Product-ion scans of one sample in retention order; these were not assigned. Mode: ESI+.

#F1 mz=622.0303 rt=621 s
mass/charge,Relative intensity [%]
117.091,14
245.946,17
245.974,14
246.934,14
248.925,20
269.930,14
289.953,17
324.813,12
356.879,14
414.961,12
573.364,15
619.370,68
620.367,22
622.037,100

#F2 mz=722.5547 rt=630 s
mass/charge,Relative intensity [%]
184.072,4
190.904,3
215.853,3
229.141,3
361.276,9
484.716,3
519.271,5
560.502,3
704.942,3
718.974,3
719.456,4
719.999,6
720.486,6
722.555,100

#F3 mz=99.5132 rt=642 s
mass/charge,Relative intensity [%]
74.937,18
81.032,20
89.001,24
89.952,15
97.011,100
98.013,20

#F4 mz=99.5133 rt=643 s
mass/charge,Relative intensity [%]
79.998,21
87.974,15
88.004,49
88.077,19
89.005,17
97.011,100

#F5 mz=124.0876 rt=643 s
mass/charge,Relative intensity [%]
115.960,4
124.088,100

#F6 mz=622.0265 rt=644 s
mass/charge,Relative intensity [%]
91.061,9
186.122,10
230.922,12
231.944,9
245.945,11
247.919,9
453.080,10
540.001,11
558.695,12
573.372,17
618.492,14
619.365,64
620.360,50
622.027,100

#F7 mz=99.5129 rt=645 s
mass/charge,Relative intensity [%]
87.995,15
97.009,52
97.509,15
99.512,100

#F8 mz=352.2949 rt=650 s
mass/charge,Relative intensity [%]
84.085,4
86.093,6
117.072,5
124.996,10
184.073,100
247.239,4
253.122,4
264.271,62
265.273,14
310.346,4
331.905,6
343.275,10
343.303,5
350.173,5

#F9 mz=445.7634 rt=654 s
mass/charge,Relative intensity [%]
86.099,68
87.047,46
124.995,79
140.990,57
141.170,39
142.981,61
163.018,46
199.001,50
205.001,66
234.086,42
275.062,54
301.268,41
313.934,42
443.334,100

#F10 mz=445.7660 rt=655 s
mass/charge,Relative intensity [%]
86.097,25
125.008,18
157.015,19
169.017,25
184.073,100
211.026,22
229.010,19
231.069,22
252.040,19
270.095,23
342.775,24
385.166,21
443.300,22
443.331,29

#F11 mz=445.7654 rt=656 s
mass/charge,Relative intensity [%]
131.006,83
156.980,53
163.014,100
176.986,47
179.000,60
184.070,69
189.003,45
190.944,50
191.039,64
271.099,59
275.060,52
399.239,45
443.276,49
443.305,67

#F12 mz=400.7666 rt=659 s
mass/charge,Relative intensity [%]
154.994,11
184.074,100
189.027,13
194.051,12
234.948,13
301.172,13
371.242,24
372.293,12
378.715,18
380.769,13
381.981,13
388.193,16
389.260,62
399.260,12

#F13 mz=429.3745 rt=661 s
mass/charge,Relative intensity [%]
111.115,7
149.095,11
163.111,12
165.094,45
174.098,7
203.121,10
205.118,10
247.168,7
261.187,8
313.923,8
345.812,10
394.766,7
427.304,64
429.378,100

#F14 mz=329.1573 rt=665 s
mass/charge,Relative intensity [%]
117.961,11
135.005,12
141.091,9
162.909,9
206.102,13
242.877,9
253.911,17
263.890,11
281.894,9
283.159,8
283.908,11
286.818,14
327.366,8
329.159,100

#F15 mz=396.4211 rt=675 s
mass/charge,Relative intensity [%]
101.070,6
133.047,10
173.172,5
177.009,5
184.074,8
184.891,7
190.015,6
190.905,5
200.205,11
223.997,6
296.984,6
312.317,7
347.025,9
396.423,100

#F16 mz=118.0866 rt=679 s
mass/charge,Relative intensity [%]
76.932,4
118.088,100

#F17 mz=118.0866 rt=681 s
mass/charge,Relative intensity [%]
94.944,10
118.087,100

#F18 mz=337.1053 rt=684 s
mass/charge,Relative intensity [%]
80.946,8
103.077,9
139.033,8
140.957,9
175.948,15
186.876,9
220.882,9
233.117,10
247.171,10
279.237,11
301.218,7
333.251,8
335.203,17
337.107,100

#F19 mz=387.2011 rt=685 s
mass/charge,Relative intensity [%]
114.007,7
116.972,7
162.904,7
240.855,6
339.338,7
341.989,7
349.999,7
374.815,6
385.050,6
385.208,13
385.260,22
385.320,6
385.341,7
387.197,100

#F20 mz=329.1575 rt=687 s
mass/charge,Relative intensity [%]
151.148,14
162.908,37
164.145,8
185.893,9
224.078,11
235.897,15
237.895,11
247.881,8
258.887,16
262.899,8
263.887,21
281.904,9
284.822,8
329.159,100

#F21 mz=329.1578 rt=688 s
mass/charge,Relative intensity [%]
147.085,17
222.865,12
245.875,13
263.898,23
265.893,22
272.130,11
273.067,12
279.909,14
281.914,35
283.149,20
308.886,12
327.247,13
327.384,13
329.161,100

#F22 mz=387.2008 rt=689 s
mass/charge,Relative intensity [%]
101.072,12
117.961,9
132.990,9
138.142,7
161.967,10
164.096,8
185.009,8
341.188,16
341.218,12
344.832,9
385.208,24
385.258,32
385.291,19
387.202,100

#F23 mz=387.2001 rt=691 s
mass/charge,Relative intensity [%]
80.935,8
80.947,17
107.967,8
191.053,7
193.065,7
262.196,11
266.251,9
281.116,9
283.154,9
341.200,13
385.056,7
385.229,20
385.264,37
387.197,100

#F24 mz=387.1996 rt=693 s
mass/charge,Relative intensity [%]
107.967,10
177.023,9
184.890,8
197.101,7
277.181,8
284.818,12
296.328,14
339.344,8
341.196,21
342.786,9
342.862,9
385.177,22
385.262,42
387.202,100

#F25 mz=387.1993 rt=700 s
mass/charge,Relative intensity [%]
80.948,17
107.966,7
118.962,7
122.983,6
152.069,9
220.861,6
233.127,6
241.959,6
339.824,8
361.819,11
372.365,6
385.252,39
385.297,15
387.200,100

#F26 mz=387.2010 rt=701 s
mass/charge,Relative intensity [%]
143.003,8
222.940,7
247.062,7
268.267,14
273.968,8
339.077,7
341.199,28
344.972,10
361.829,10
379.827,11
381.966,8
385.111,9
385.258,75
387.197,100

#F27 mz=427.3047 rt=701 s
mass/charge,Relative intensity [%]
82.945,7
145.950,9
200.984,10
213.006,8
229.896,8
260.088,8
272.198,11
285.820,15
288.833,10
384.743,14
385.760,8
406.285,13
425.288,8
427.305,100

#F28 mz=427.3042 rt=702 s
mass/charge,Relative intensity [%]
101.072,8
107.967,7
115.075,6
158.955,5
165.048,6
165.091,5
173.925,10
190.903,12
203.043,7
258.884,5
384.979,5
402.011,6
409.330,6
427.303,100

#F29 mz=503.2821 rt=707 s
mass/charge,Relative intensity [%]
80.948,13
218.068,9
235.053,9
281.048,10
284.811,11
300.096,9
302.863,9
319.072,9
336.966,9
457.283,10
501.082,10
501.312,15
501.344,26
503.281,100

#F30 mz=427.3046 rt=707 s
mass/charge,Relative intensity [%]
90.978,12
117.092,7
180.872,6
184.072,11
184.891,12
190.900,9
200.023,7
200.976,6
219.141,8
231.096,7
294.797,8
338.861,7
425.288,11
427.306,100

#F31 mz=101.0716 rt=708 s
mass/charge,Relative intensity [%]
98.007,6
101.071,100

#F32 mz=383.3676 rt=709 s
mass/charge,Relative intensity [%]
82.936,24
87.045,77
135.114,38
147.119,38
159.138,26
175.154,29
187.145,39
193.949,28
203.179,26
328.826,25
337.196,26
341.187,30
355.145,28
383.366,100

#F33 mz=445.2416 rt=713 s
mass/charge,Relative intensity [%]
82.946,9
130.988,9
155.983,9
163.019,7
170.999,10
181.015,8
184.079,16
242.850,7
360.670,7
400.790,7
403.808,9
443.298,12
443.329,16
445.245,100

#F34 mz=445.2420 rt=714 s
mass/charge,Relative intensity [%]
101.106,10
115.968,7
158.964,8
244.839,7
254.089,7
331.207,8
385.196,10
390.708,15
399.242,24
400.238,9
408.042,9
443.313,16
443.339,20
445.241,100

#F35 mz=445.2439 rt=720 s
mass/charge,Relative intensity [%]
80.945,10
107.969,5
184.076,6
242.847,7
258.122,5
259.019,5
275.070,8
286.001,6
335.964,6
364.978,6
408.844,6
426.432,7
443.324,15
445.241,100

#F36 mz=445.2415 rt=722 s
mass/charge,Relative intensity [%]
80.948,11
107.970,5
217.023,6
219.141,7
276.870,6
279.826,6
341.199,7
373.998,8
396.838,6
399.240,22
400.234,6
420.862,6
443.337,16
445.244,100

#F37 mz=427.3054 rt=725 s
mass/charge,Relative intensity [%]
90.977,31
179.982,8
232.971,8
258.820,8
278.883,10
333.077,8
341.880,8
342.775,8
362.810,8
394.198,7
411.380,10
424.466,13
425.453,8
427.306,100

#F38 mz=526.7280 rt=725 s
mass/charge,Relative intensity [%]
80.948,13
173.013,12
190.901,100
192.906,10
223.099,9
287.172,14
296.914,9
324.924,9
352.811,12
501.828,9
523.490,9
524.326,18
524.816,13
524.852,10

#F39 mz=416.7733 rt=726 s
mass/charge,Relative intensity [%]
80.948,100
82.947,24
90.985,13
133.045,12
154.018,9
184.857,13
226.955,11
235.920,9
236.920,12
313.893,11
339.786,12
353.283,9
373.949,10
415.242,14

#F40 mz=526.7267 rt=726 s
mass/charge,Relative intensity [%]
80.946,10
82.944,9
158.967,17
190.903,100
208.911,18
263.901,13
306.828,10
306.957,12
327.170,12
331.933,9
506.525,14
523.285,12
524.322,23
524.825,42

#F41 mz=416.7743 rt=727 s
mass/charge,Relative intensity [%]
80.949,100
82.945,16
90.974,11
119.046,9
165.022,13
185.887,10
190.906,18
286.810,12
290.832,12
347.005,11
354.768,8
414.399,12
415.175,10
415.236,23

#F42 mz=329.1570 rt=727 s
mass/charge,Relative intensity [%]
90.977,12
175.157,9
192.874,9
218.918,9
230.918,10
234.859,9
244.882,9
263.892,26
264.887,9
284.818,10
293.145,12
304.825,9
307.920,9
329.159,100

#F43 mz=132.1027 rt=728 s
mass/charge,Relative intensity [%]
86.098,45
97.010,24
106.015,35
115.949,19
121.962,31
132.104,100

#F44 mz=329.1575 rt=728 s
mass/charge,Relative intensity [%]
90.975,24
162.882,9
162.907,10
225.112,8
232.871,8
235.900,13
262.893,14
268.262,9
281.895,12
282.278,10
284.814,12
310.221,8
327.214,12
329.160,100

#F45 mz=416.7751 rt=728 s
mass/charge,Relative intensity [%]
80.947,100
135.011,15
190.903,50
198.875,11
218.024,11
223.000,17
248.850,12
250.936,14
275.042,15
284.811,13
334.059,12
337.160,11
383.277,12
415.239,31

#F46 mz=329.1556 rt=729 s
mass/charge,Relative intensity [%]
90.971,8
117.978,8
179.017,8
207.018,10
231.895,10
234.902,8
235.909,8
240.875,16
259.891,10
263.892,14
264.889,12
265.888,12
281.909,10
329.160,100

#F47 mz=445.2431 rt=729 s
mass/charge,Relative intensity [%]
80.948,13
107.971,6
118.059,6
199.026,6
208.892,5
225.888,7
242.846,7
399.235,8
400.244,6
419.230,5
443.076,6
443.287,15
443.335,10
445.243,100

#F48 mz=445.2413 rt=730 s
mass/charge,Relative intensity [%]
80.946,11
90.978,9
178.028,8
184.076,12
208.874,10
233.046,9
262.821,9
275.048,16
341.190,14
345.786,11
399.218,8
428.921,9
443.319,26
445.242,100

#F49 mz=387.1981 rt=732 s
mass/charge,Relative intensity [%]
80.949,12
107.967,5
181.074,5
216.927,5
218.848,5
261.102,5
304.979,5
343.773,5
343.864,6
363.103,5
384.982,6
385.253,34
385.295,9
387.199,100

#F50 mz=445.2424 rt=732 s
mass/charge,Relative intensity [%]
80.948,6
131.033,7
133.973,6
140.069,5
182.898,6
184.893,6
198.996,7
226.950,5
329.210,5
385.026,5
443.222,11
443.294,24
443.343,23
445.240,100

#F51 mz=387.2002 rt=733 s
mass/charge,Relative intensity [%]
82.948,7
98.919,7
99.082,12
145.945,8
197.045,7
201.036,7
224.126,8
257.126,7
265.174,7
326.958,10
341.203,14
385.257,85
385.311,12
387.198,100

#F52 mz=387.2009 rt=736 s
mass/charge,Relative intensity [%]
90.976,9
123.113,8
135.003,7
151.073,8
190.897,8
218.925,7
228.227,7
240.732,9
263.155,7
268.990,7
283.166,7
341.193,18
385.263,62
387.200,100

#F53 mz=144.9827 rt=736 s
mass/charge,Relative intensity [%]
86.095,5
103.959,8
118.982,4
119.955,4
121.966,100
123.965,20
131.958,4
144.983,95

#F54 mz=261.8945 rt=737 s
mass/charge,Relative intensity [%]
132.978,76
179.113,53
191.094,88
193.073,100
210.884,100
218.911,76
221.874,59
243.885,59
260.103,62

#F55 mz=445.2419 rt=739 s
mass/charge,Relative intensity [%]
80.947,6
90.981,5
140.066,5
175.040,5
212.036,5
247.990,4
280.951,5
353.225,7
382.961,5
399.255,6
400.236,5
443.295,13
443.337,34
445.241,100

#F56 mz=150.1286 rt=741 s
mass/charge,Relative intensity [%]
91.057,15
92.057,5
109.080,18
109.908,12
117.061,15
122.098,14
133.933,8
150.130,100

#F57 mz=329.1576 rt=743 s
mass/charge,Relative intensity [%]
80.949,16
81.068,9
158.963,14
160.970,10
162.910,11
217.093,11
245.880,14
261.889,9
265.913,14
279.912,13
281.897,15
283.146,18
321.095,9
329.157,100

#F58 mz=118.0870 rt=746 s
mass/charge,Relative intensity [%]
76.953,5
118.087,100

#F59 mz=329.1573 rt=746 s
mass/charge,Relative intensity [%]
90.979,38
115.965,14
132.090,12
159.118,12
159.969,19
190.900,10
194.868,11
245.882,12
262.895,20
263.892,46
283.154,24
284.819,24
289.065,10
329.159,100

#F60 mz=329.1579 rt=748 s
mass/charge,Relative intensity [%]
90.975,10
121.099,9
225.189,17
228.890,15
232.859,9
235.889,10
246.885,12
261.888,13
263.889,27
265.888,15
281.913,19
286.904,15
327.404,11
329.158,100

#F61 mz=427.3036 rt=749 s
mass/charge,Relative intensity [%]
82.943,8
90.978,30
96.927,11
117.960,7
134.999,7
176.964,8
185.008,8
256.814,9
257.873,7
259.886,10
386.768,7
424.455,34
425.460,21
427.305,100

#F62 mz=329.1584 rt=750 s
mass/charge,Relative intensity [%]
80.948,10
82.027,6
90.977,7
162.900,6
230.890,6
230.918,6
234.898,6
236.891,7
237.904,6
249.860,8
255.909,6
263.889,15
313.153,7
329.156,100

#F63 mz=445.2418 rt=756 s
mass/charge,Relative intensity [%]
80.949,10
90.978,5
143.997,4
218.936,6
273.934,5
307.300,4
341.204,6
379.017,6
399.229,8
428.907,5
443.222,5
443.291,11
443.337,31
445.243,100

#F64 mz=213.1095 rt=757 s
mass/charge,Relative intensity [%]
97.104,8
130.086,6
131.090,9
133.930,8
213.110,100

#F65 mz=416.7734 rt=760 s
mass/charge,Relative intensity [%]
80.947,100
82.946,26
90.974,14
135.970,12
176.066,11
184.888,17
190.905,23
222.971,10
248.918,10
310.772,15
369.782,11
378.756,11
414.325,26
415.235,27

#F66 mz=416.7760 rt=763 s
mass/charge,Relative intensity [%]
80.948,100
82.950,32
107.966,9
163.000,10
174.963,13
184.887,10
190.899,33
191.898,14
192.911,17
213.056,13
255.132,11
284.813,10
414.272,10
415.234,15

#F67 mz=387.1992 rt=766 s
mass/charge,Relative intensity [%]
132.986,5
140.064,5
160.123,4
200.860,5
216.924,10
318.994,4
339.339,4
341.200,12
344.779,6
349.274,4
352.803,4
384.277,5
385.256,62
387.196,100

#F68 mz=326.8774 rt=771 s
mass/charge,Relative intensity [%]
90.977,100
116.968,11
158.965,17
190.907,10
192.878,17
210.875,11
223.143,16
228.895,21
230.866,12
260.987,12
261.900,39
279.903,17
286.313,16
302.926,16

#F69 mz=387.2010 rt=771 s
mass/charge,Relative intensity [%]
80.947,12
164.972,5
216.926,14
218.925,13
267.123,6
271.085,4
313.071,6
340.212,4
341.193,18
384.984,4
385.149,7
385.203,9
385.257,26
387.199,100

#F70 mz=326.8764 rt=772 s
mass/charge,Relative intensity [%]
80.954,14
90.977,100
158.961,14
233.901,30
238.877,35
243.891,17
251.910,21
261.896,58
263.888,21
279.908,37
280.826,19
280.905,14
284.921,15
325.301,26

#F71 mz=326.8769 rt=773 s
mass/charge,Relative intensity [%]
80.951,16
90.978,100
158.963,76
190.903,29
207.084,16
243.879,29
245.894,17
257.115,17
261.896,52
263.883,25
279.903,35
280.904,18
284.911,24
325.267,21

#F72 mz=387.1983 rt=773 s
mass/charge,Relative intensity [%]
80.949,11
85.078,5
90.980,5
123.941,5
151.080,9
190.975,5
216.927,13
271.096,7
341.206,8
352.907,5
385.186,7
385.255,32
385.295,12
387.200,100

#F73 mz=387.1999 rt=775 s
mass/charge,Relative intensity [%]
81.068,4
90.968,4
132.989,3
148.940,7
175.018,3
216.923,7
279.124,6
300.862,3
341.160,3
342.186,3
364.294,5
385.254,35
385.287,20
387.198,100

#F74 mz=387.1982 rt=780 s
mass/charge,Relative intensity [%]
82.945,13
135.001,9
141.098,9
184.887,11
203.107,7
213.206,7
216.923,20
218.897,7
260.957,7
341.198,20
342.178,6
343.156,8
385.260,75
387.197,100

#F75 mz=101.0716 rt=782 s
mass/charge,Relative intensity [%]
100.511,5
101.072,100

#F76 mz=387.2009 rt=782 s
mass/charge,Relative intensity [%]
80.947,10
82.945,9
172.000,4
202.902,5
216.924,7
220.857,4
238.908,3
279.137,7
341.193,6
342.156,4
355.237,4
384.988,4
385.258,50
387.201,100

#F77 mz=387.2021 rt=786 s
mass/charge,Relative intensity [%]
80.951,17
102.091,9
135.004,13
146.998,10
196.893,9
216.923,22
218.917,11
262.967,9
283.148,11
327.287,10
341.197,24
385.209,12
385.262,66
387.198,100

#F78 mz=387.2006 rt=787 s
mass/charge,Relative intensity [%]
80.948,31
82.945,7
90.976,11
158.966,6
216.930,34
236.024,6
244.030,8
340.785,8
341.196,16
343.786,9
384.973,7
385.258,86
385.305,7
387.200,100

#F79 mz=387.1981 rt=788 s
mass/charge,Relative intensity [%]
80.942,6
82.967,5
96.923,8
122.096,5
148.013,5
216.924,13
218.913,5
254.829,5
263.901,6
328.062,6
341.194,9
342.789,8
385.257,28
387.200,100

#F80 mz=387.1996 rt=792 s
mass/charge,Relative intensity [%]
82.944,6
140.066,10
162.020,7
162.993,5
184.893,5
216.919,11
228.885,6
268.991,8
341.191,12
369.029,7
385.210,8
385.255,39
385.303,8
387.201,100

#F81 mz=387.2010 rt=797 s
mass/charge,Relative intensity [%]
80.947,15
90.978,6
174.990,8
184.894,7
216.924,23
217.924,5
218.078,6
218.919,16
253.130,7
321.175,6
341.197,13
341.245,6
385.257,83
387.200,100

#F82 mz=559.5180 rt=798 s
mass/charge,Relative intensity [%]
80.949,7
87.044,6
90.971,3
158.964,5
162.998,5
226.948,5
227.167,3
355.989,4
420.876,4
496.340,4
515.318,7
516.314,5
556.894,3
559.518,100

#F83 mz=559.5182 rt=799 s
mass/charge,Relative intensity [%]
80.951,7
90.975,6
132.986,5
184.891,5
276.893,4
307.164,4
401.495,4
420.884,4
510.390,4
515.307,9
516.326,7
556.358,5
557.527,6
559.519,100

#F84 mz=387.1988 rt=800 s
mass/charge,Relative intensity [%]
80.948,4
82.946,4
122.983,5
163.000,6
216.923,17
225.179,4
254.980,5
319.011,5
357.848,6
385.167,4
385.214,4
385.261,31
385.296,11
387.200,100

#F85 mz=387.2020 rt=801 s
mass/charge,Relative intensity [%]
80.948,14
90.979,19
117.963,6
135.002,13
162.914,6
167.014,6
216.926,12
217.926,7
258.887,6
295.190,7
341.198,8
343.392,6
385.256,45
387.198,100

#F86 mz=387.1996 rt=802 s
mass/charge,Relative intensity [%]
80.950,27
90.980,20
120.978,8
195.093,8
216.928,16
218.912,9
283.150,8
342.197,15
345.189,9
345.263,9
366.003,8
385.249,38
385.288,13
387.199,100

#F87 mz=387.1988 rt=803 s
mass/charge,Relative intensity [%]
80.948,13
198.868,5
216.919,11
218.916,4
219.003,4
271.118,5
319.924,4
323.008,4
326.156,3
341.195,12
342.198,11
385.138,5
385.253,44
387.200,100

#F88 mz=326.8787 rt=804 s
mass/charge,Relative intensity [%]
83.087,9
87.042,10
90.978,100
115.965,10
158.965,64
188.910,11
201.090,11
228.889,15
261.896,25
263.891,14
279.902,26
280.904,14
284.911,11
286.908,16

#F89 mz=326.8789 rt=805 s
mass/charge,Relative intensity [%]
90.959,22
90.978,100
107.970,20
134.992,19
158.961,18
186.224,20
233.881,22
243.890,29
261.903,58
263.886,23
267.207,19
283.152,37
283.294,18
308.258,22

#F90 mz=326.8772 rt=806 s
mass/charge,Relative intensity [%]
90.978,45
91.986,8
112.037,8
146.914,9
158.963,100
176.977,10
190.905,9
225.109,8
260.131,10
261.898,51
279.904,14
284.918,11
300.823,9
324.946,11

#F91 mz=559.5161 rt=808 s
mass/charge,Relative intensity [%]
82.945,3
101.059,3
158.967,3
219.145,3
226.953,10
231.080,3
304.971,3
308.302,5
390.962,4
420.882,6
457.269,3
515.315,5
556.361,5
559.518,100

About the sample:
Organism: Mus musculus
Mass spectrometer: Bruker impact HD (Q-TOF)
Preparation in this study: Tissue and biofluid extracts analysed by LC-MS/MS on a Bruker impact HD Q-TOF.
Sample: treatment: poly(I:C) (maternal immune stimulation); material: serum; time: embryonic day 17.5
Title: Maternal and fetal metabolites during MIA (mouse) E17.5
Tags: Microbiome, pregnancy, fetomaternal
